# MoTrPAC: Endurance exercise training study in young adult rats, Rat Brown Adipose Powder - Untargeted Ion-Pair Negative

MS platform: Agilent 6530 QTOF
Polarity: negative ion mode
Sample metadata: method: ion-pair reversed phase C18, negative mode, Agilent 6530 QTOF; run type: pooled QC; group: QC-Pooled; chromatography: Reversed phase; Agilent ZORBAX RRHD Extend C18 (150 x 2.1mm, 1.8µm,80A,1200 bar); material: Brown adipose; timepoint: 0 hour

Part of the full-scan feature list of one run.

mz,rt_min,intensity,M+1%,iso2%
857.057,13.47,2.3e3,-,-
485.011,13.47,2.3e3,-,-
483.007,13.47,2.0e3,-,-
875.059,13.47,2.0e3,-,-
449.004,13.47,2.0e3,-,-
585.329,13.47,1.9e3,-,-
451.002,13.47,1.9e3,-,-
619.027,13.48,5.0e3,-,-
697.039,13.48,4.7e3,-,-
707.036,13.48,4.2e3,-,-
785.048,13.48,4.2e3,-,-
757.040,13.48,4.1e3,-,-
755.044,13.48,4.0e3,-,-
797.048,13.48,3.9e3,-,-
809.049,13.48,3.5e3,-,-
825.051,13.48,3.0e3,-,-
541.015,13.48,2.7e3,-,-
531.011,13.48,2.6e3,-,-
658.040,13.48,2.5e3,-,-
692.050,13.48,2.4e3,-,-
716.050,13.48,2.4e3,-,-
650.034,13.48,2.3e3,-,-
1194.104,13.48,2.3e3,-,-
654.045,13.48,2.2e3,-,-
879.056,13.48,2.2e3,-,-
909.068,13.48,1.9e3,-,-
891.067,13.48,1.8e3,-,-
903.073,13.48,1.8e3,-,-
713.032,13.50,5.0e3,39,95
683.031,13.50,4.6e3,-,-
709.035,13.50,4.3e3,-,-
663.028,13.50,4.2e3,58,104
719.036,13.50,4.1e3,-,-
625.025,13.50,3.9e3,57,-
629.025,13.50,3.9e3,-,-
843.054,13.50,3.5e3,-,-
567.016,13.50,3.2e3,-,-
676.040,13.50,3.0e3,-,-
833.057,13.50,3.0e3,-,-
855.056,13.50,2.8e3,-,-
831.054,13.50,2.7e3,71,-
533.013,13.50,2.6e3,-,-
632.030,13.50,2.6e3,-,-
849.051,13.50,2.6e3,-,-
630.031,13.50,2.6e3,-,-
845.055,13.50,2.5e3,-,-
728.044,13.50,2.3e3,-,-
700.038,13.50,2.2e3,-,-
784.056,13.50,2.2e3,-,-
656.046,13.50,2.1e3,-,-
881.063,13.50,2.1e3,-,-
732.053,13.50,1.9e3,-,-
598.038,13.50,1.8e3,-,-
316.921,13.52,6.7e3,-,-
733.037,13.52,4.8e3,52,-
605.018,13.52,4.7e3,-,-
649.021,13.52,3.8e3,-,-
767.045,13.52,3.7e3,-,-
703.040,13.52,3.7e3,-,-
565.017,13.52,3.5e3,-,-
585.021,13.52,3.4e3,-,-
837.050,13.52,3.0e3,60,92
628.034,13.52,2.6e3,-,-
521.015,13.52,2.6e3,-,-
660.040,13.52,2.5e3,-,-
851.049,13.52,2.5e3,-,-
826.039,13.52,2.5e3,-,-
616.030,13.52,2.5e3,-,-
726.045,13.52,2.4e3,-,-
871.055,13.52,2.2e3,-,-
668.034,13.52,2.2e3,-,-
877.064,13.52,2.2e3,-,-
883.058,13.52,2.1e3,60,-
513.017,13.52,2.1e3,-,-
608.032,13.52,1.8e3,-,-
751.042,13.53,4.6e3,57,88
739.039,13.53,4.4e3,-,-
669.028,13.53,4.3e3,-,-
729.038,13.53,4.3e3,-,-
775.044,13.53,4.2e3,-,-
743.041,13.53,4.2e3,53,78
705.038,13.53,4.1e3,-,-
721.041,13.53,4.1e3,62,-
761.041,13.53,4.0e3,50,87
737.041,13.53,4.0e3,-,-
631.024,13.53,3.7e3,-,-
823.052,13.53,3.7e3,57,-
687.040,13.53,3.6e3,-,-
805.047,13.53,3.6e3,-,-
793.047,13.53,3.4e3,58,-
815.053,13.53,3.4e3,-,-
781.043,13.53,3.3e3,-,-
746.038,13.53,3.2e3,-,-
811.057,13.53,3.1e3,71,-
557.016,13.53,2.8e3,45,-
847.058,13.53,2.7e3,-,-
786.053,13.53,2.5e3,-,-
867.056,13.53,2.4e3,-,-
662.036,13.53,2.4e3,-,-
622.027,13.53,2.4e3,-,-
